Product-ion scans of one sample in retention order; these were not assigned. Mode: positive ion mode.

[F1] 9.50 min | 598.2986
Peak,m/e,height
1,184.0737,100
2,124.9998,16
3,86.0967,13
4,185.0768,5

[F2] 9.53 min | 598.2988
Peak,m/e,height
1,184.0735,100
2,124.9998,17
3,86.0964,16
4,185.0769,5

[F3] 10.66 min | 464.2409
Peak,m/e,height
1,184.0736,100
2,124.9997,13
3,86.0964,13
4,185.0768,5

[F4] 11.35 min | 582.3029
Peak,m/e,height
1,184.0735,100
2,86.0962,17
3,125.0004,13
4,185.0775,7
5,424.2072,5
6,104.1076,4

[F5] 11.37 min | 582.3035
Peak,m/e,height
1,184.0734,100
2,124.9993,14
3,86.0960,13
4,185.0757,5

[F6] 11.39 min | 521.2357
Peak,m/e,height
1,521.2359,100
2,184.0733,17
3,261.1074,7

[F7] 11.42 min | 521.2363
Peak,m/e,height
1,521.2361,100
2,184.0734,13
3,269.1049,4
4,261.1074,3
5,359.1832,3

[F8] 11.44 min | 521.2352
Peak,m/e,height
1,521.2361,100
2,184.0736,26
3,86.0964,4
4,269.1041,4

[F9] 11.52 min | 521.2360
Peak,m/e,height
1,521.2353,100
2,184.0734,12
3,269.1044,4
4,86.0963,3

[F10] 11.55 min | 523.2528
Peak,m/e,height
1,523.2501,100
2,521.2352,24
3,184.0730,10
4,86.0964,1
5,124.9995,1

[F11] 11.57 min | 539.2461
Peak,m/e,height
1,481.2043,100
2,539.2465,34
3,331.1004,30
4,259.0788,25
5,400.1694,24
6,482.2079,23
7,440.2019,19
8,521.2345,19
9,201.0371,18
10,156.0399,14
11,185.0419,12
12,399.1628,11
13,184.0345,11
14,203.0530,9
15,441.1727,8
16,221.1146,8
17,84.0182,8
18,439.1946,7

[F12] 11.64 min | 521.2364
Peak,m/e,height
1,521.2355,100
2,184.0736,32
3,86.0970,5
4,124.9999,5

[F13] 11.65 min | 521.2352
Peak,m/e,height
1,521.2353,100
2,184.0737,39
3,125.0003,5
4,86.0962,3

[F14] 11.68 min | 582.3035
Peak,m/e,height
1,184.0736,100
2,86.0964,15
3,125.0001,10
4,185.0762,5

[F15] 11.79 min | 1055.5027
Peak,m/e,height
1,539.2459,100
2,401.1416,46
3,540.2490,28
4,331.0997,17
5,360.1390,11
6,521.2357,10
7,541.2515,8
8,402.1450,7
9,259.0792,7
10,201.0366,6
11,184.0343,5
12,389.1407,5
13,481.2048,5
14,185.0419,4

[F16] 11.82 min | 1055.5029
Peak,m/e,height
1,539.2462,100
2,401.1416,43
3,540.2488,30
4,331.1001,25
5,360.1389,15
6,521.2344,11
7,259.0789,10
8,185.0420,8
9,441.1721,7
10,541.2528,7
11,402.1460,7
12,203.0528,6
13,258.0721,5
14,522.2402,4

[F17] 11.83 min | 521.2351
Peak,m/e,height
1,521.2354,100
2,184.0733,12
3,86.0963,2
4,359.1811,2
5,259.0775,2

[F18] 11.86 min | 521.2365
Peak,m/e,height
1,521.2353,100
2,184.0734,25
3,86.0969,4
4,124.9999,3
5,104.1071,2
6,185.0758,2
7,359.1818,2

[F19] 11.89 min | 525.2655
Peak,m/e,height
1,525.2670,100
2,523.2501,19
3,184.0740,8

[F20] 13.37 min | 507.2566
Peak,m/e,height
1,507.2559,100
2,184.0735,23
3,125.0000,3
4,86.0964,3
5,185.0762,1

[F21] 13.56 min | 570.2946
Peak,m/e,height
1,184.0735,100
2,86.0961,14
3,347.2185,14
4,124.9998,13
5,261.0729,6
6,104.1069,5

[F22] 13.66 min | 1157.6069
Peak,m/e,height
1,673.3395,100
2,674.3430,35
3,511.2873,25
4,512.2906,9
5,675.3461,8

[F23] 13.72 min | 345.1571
Peak,m/e,height
1,345.1560,100
2,264.1303,66
3,156.0367,27
4,131.0018,25
5,228.0576,20
6,98.9754,20
7,147.0311,11
8,112.9919,9
9,67.0543,9
10,110.9755,9
11,293.0535,9
12,97.0283,7
13,240.2317,6
14,237.0620,5
15,82.9802,5

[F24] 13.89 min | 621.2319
Peak,m/e,height
1,621.2302,100
2,227.9263,65
3,245.9370,52
4,228.9105,47
5,229.9216,43
6,212.9158,41
7,246.9210,39
8,243.9404,37
9,225.9301,32
10,248.9160,31
11,267.9411,30
12,540.0050,29
13,247.9331,28
14,269.9370,26
15,186.9628,21
16,254.9265,20
17,290.9260,20
18,210.9194,20

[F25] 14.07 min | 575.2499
Peak,m/e,height
1,349.2355,100
2,184.0735,20
3,350.2383,20
4,341.0512,16
5,575.2495,8
6,259.2060,7
7,249.0049,7
8,230.9938,6
9,351.2519,5
10,125.0006,5
11,149.0210,4
12,509.2727,4

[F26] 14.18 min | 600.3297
Peak,m/e,height
1,184.0735,100
2,125.0003,13
3,86.0964,12
4,185.0766,5

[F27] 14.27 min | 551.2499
Peak,m/e,height
1,325.2356,100
2,184.0737,59
3,326.2389,16
4,230.9938,10
5,341.0517,10
6,249.0047,9
7,125.0000,6
8,551.2474,6
9,86.0965,6

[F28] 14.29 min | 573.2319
Peak,m/e,height
1,573.2310,100
2,184.0735,38
3,86.0967,6
4,124.9997,4
5,261.0758,3

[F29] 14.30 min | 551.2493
Peak,m/e,height
1,325.2352,100
2,184.0736,56
3,326.2385,17
4,230.9936,12
5,341.0509,10
6,551.2485,7
7,86.0964,7
8,249.0043,7
9,124.9997,6

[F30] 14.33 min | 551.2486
Peak,m/e,height
1,325.2353,100
2,184.0736,33
3,326.2389,19
4,230.9933,11
5,341.0517,10
6,551.2496,8
7,249.0047,7
8,86.0964,6
9,124.9998,5

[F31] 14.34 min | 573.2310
Peak,m/e,height
1,573.2313,100
2,184.0730,14
3,125.0003,2

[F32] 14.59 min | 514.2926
Peak,m/e,height
1,184.0734,100
2,86.0962,15
3,124.9998,12
4,185.0766,7
5,146.9818,6
6,453.2011,4

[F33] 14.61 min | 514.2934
Peak,m/e,height
1,184.0737,100
2,86.0964,13
3,124.9999,12
4,512.2908,6
5,185.0768,6

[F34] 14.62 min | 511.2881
Peak,m/e,height
1,511.2876,100
2,184.0735,76
3,86.0963,13
4,125.0000,11
5,453.2010,7
6,146.9816,6

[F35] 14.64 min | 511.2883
Peak,m/e,height
1,511.2878,100
2,184.0736,25
3,146.9821,3
4,453.2009,3
5,86.0966,3
6,125.0001,3
7,307.2275,1

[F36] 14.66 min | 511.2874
Peak,m/e,height
1,511.2875,100
2,184.0738,10
3,146.9819,3
4,86.0968,2
5,453.2003,2
6,307.2273,2
7,125.0000,1
8,454.2026,1

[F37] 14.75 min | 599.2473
Peak,m/e,height
1,599.2460,100
2,184.0735,33
3,375.2497,6

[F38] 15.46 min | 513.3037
Peak,m/e,height
1,513.3030,100
2,184.0736,72
3,86.0966,9
4,124.9999,9

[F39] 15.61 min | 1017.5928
Peak,m/e,height
1,184.0737,100
2,492.3083,34
3,86.0965,13
4,124.9999,11
5,493.3107,11
6,385.2732,6
7,185.0762,5

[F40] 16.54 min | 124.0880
Peak,m/e,height
1,124.0870,100
2,122.0965,21
3,83.0600,7
4,84.9592,5

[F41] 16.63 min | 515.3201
Peak,m/e,height
1,184.0734,100
2,124.9998,14
3,86.0965,14

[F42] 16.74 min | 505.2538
Peak,m/e,height
1,195.0031,100
2,184.0734,34
3,311.2583,17
4,312.2616,4
5,505.2527,4

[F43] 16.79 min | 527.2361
Peak,m/e,height
1,198.9745,100
2,527.2353,80
3,435.1886,9
4,124.9378,5

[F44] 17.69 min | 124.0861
Peak,m/e,height
1,124.0871,100
2,122.0967,19
3,83.0604,5

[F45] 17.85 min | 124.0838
Peak,m/e,height
1,124.0873,100
2,122.0967,23
3,83.0602,4

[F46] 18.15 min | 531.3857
Peak,m/e,height
1,531.3864,100
2,195.0032,17
3,339.2917,5

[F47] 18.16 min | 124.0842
Peak,m/e,height
1,124.0871,100
2,122.0965,30
3,83.0604,5

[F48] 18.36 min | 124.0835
Peak,m/e,height
1,124.0872,100
2,122.0966,32
3,83.0608,4

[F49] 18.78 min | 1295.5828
Peak,m/e,height
1,659.2859,100
2,660.2894,30
3,1295.5841,18
4,977.9373,10
5,977.4334,9
6,661.2940,8
7,978.4408,5

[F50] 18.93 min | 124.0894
Peak,m/e,height
1,124.0872,100
2,122.0969,28
3,83.0603,6
4,82.0653,4

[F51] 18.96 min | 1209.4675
Peak,m/e,height
1,605.2385,100
2,500.2195,35
3,606.2419,35
4,529.2231,29
5,501.2267,27
6,499.2126,12
7,502.2308,11
8,530.2268,10
9,486.2035,7
10,603.2224,7
11,607.2461,7
12,485.1980,6
13,490.2357,6
14,484.2259,5
15,518.2332,5
16,471.1805,5
17,473.2341,4
18,446.2446,4

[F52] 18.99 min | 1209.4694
Peak,m/e,height
1,605.2382,100
2,606.2412,40
3,500.2191,37
4,501.2260,33
5,529.2222,26
6,603.2230,19
7,499.2115,17
8,502.2304,11
9,604.2256,11
10,530.2258,10
11,607.2445,10
12,486.2027,9
13,527.2064,7
14,490.2355,7
15,498.2039,6
16,473.2329,5
17,485.1960,5
18,485.2316,4

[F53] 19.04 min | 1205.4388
Peak,m/e,height
1,603.2227,100
2,604.2262,39
3,498.2041,38
4,499.2112,33
5,527.2071,25
6,605.2368,20
7,500.2176,15
8,484.1881,13
9,497.1964,10
10,483.1810,9
11,528.2102,8
12,501.2249,6
13,471.2163,5
14,485.1942,5
15,512.1846,5
16,488.2192,5
17,606.2399,5
18,472.2220,4

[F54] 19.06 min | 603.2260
Peak,m/e,height
1,603.2230,100
2,483.1797,24
3,527.2066,23
4,455.1859,17
5,499.2106,15
6,484.1866,14
7,469.1642,13
8,456.1911,11
9,441.1705,10
10,498.2038,10
11,528.2102,9
12,467.1495,8
13,468.1566,8
14,482.1732,8
15,440.1616,6
16,500.2150,6
17,470.1685,6
18,413.1746,5

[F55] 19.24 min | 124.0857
Peak,m/e,height
1,124.0871,100
2,122.0968,28
3,83.0602,5
4,106.0656,3

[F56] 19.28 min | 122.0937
Peak,m/e,height
1,122.0965,100
2,83.0605,7
3,106.0657,7

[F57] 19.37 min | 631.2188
Peak,m/e,height
1,631.2186,100
2,425.1744,14
3,226.9523,13
4,424.1664,11
5,423.1611,9
6,439.1927,7
7,451.1531,6
8,438.1841,5
9,440.1965,4
10,452.1606,4
11,410.1519,4

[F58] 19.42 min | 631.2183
Peak,m/e,height
1,631.2183,100
2,226.9516,13
3,425.1750,12
4,423.1606,10
5,424.1664,10
6,440.1969,8
7,439.1899,7
8,467.1858,6
9,451.1552,6
10,426.1796,6
11,409.1442,5
12,452.1595,5
13,587.2285,4
14,410.1535,4
15,571.1993,4
16,411.1603,4
17,469.1660,4
18,453.1703,4

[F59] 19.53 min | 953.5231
Peak,m/e,height
1,953.5223,100

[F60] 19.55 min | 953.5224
Peak,m/e,height
1,953.5226,100
2,651.2984,4

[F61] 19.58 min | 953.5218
Peak,m/e,height
1,953.5216,100

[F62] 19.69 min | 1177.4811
Peak,m/e,height
1,589.2438,100
2,590.2476,41
3,513.2279,21
4,485.2325,20
5,457.2386,18
6,486.2395,14
7,484.2231,9
8,458.2419,9
9,483.2187,8
10,591.2495,8
11,514.2310,7
12,529.2244,7
13,545.2534,6
14,502.2346,5
15,530.2265,5

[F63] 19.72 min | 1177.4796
Peak,m/e,height
1,589.2441,100
2,590.2472,37
3,513.2266,22
4,485.2322,22
5,457.2376,21
6,486.2384,13
7,484.2236,12
8,483.2173,11
9,529.2236,10
10,514.2311,9
11,591.2502,9
12,587.2282,9
13,458.2425,9
14,545.2537,7
15,498.2063,5
16,588.2322,5
17,502.2346,5
18,501.2261,4

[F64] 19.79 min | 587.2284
Peak,m/e,height
1,587.2281,100
2,425.1752,15
3,439.1918,11
4,440.1972,11
5,441.2047,10
6,455.2213,9
7,426.1787,5
8,423.1595,5
9,424.1700,4
10,427.1914,4
11,485.1979,4
12,442.2127,4

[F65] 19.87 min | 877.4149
Peak,m/e,height
1,877.4138,100
2,329.0282,7
3,575.1891,4

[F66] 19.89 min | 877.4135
Peak,m/e,height
1,877.4138,100
2,329.0281,6
3,575.1910,3

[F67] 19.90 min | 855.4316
Peak,m/e,height
1,629.4178,100
2,630.4213,39
3,399.2505,11
4,631.4245,9
5,855.4280,8
6,345.2047,7
7,226.9517,6

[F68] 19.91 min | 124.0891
Peak,m/e,height
1,124.0872,100
2,122.0965,26
3,83.0603,5

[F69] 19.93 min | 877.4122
Peak,m/e,height
1,877.4145,100
2,575.1886,5

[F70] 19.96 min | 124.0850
Peak,m/e,height
1,124.0871,100
2,122.0964,36
3,83.0602,5
4,77.0391,3

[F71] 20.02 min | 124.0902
Peak,m/e,height
1,124.0872,100
2,122.0966,29
3,83.0601,4

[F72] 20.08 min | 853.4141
Peak,m/e,height
1,853.4141,100
2,329.0292,6
3,575.1908,3
4,605.2366,3
5,851.4552,2

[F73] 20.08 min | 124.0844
Peak,m/e,height
1,124.0871,100
2,122.0967,36
3,83.0603,7
4,106.0657,3

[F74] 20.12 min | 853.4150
Peak,m/e,height
1,853.4130,100
2,329.0271,5
3,575.1890,4
4,270.9857,3
5,605.2346,2
6,198.9654,1
7,288.9957,1

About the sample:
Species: Pseudo-nitzschia multistriata
MS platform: Bruker Daltonics maXis series
Sample: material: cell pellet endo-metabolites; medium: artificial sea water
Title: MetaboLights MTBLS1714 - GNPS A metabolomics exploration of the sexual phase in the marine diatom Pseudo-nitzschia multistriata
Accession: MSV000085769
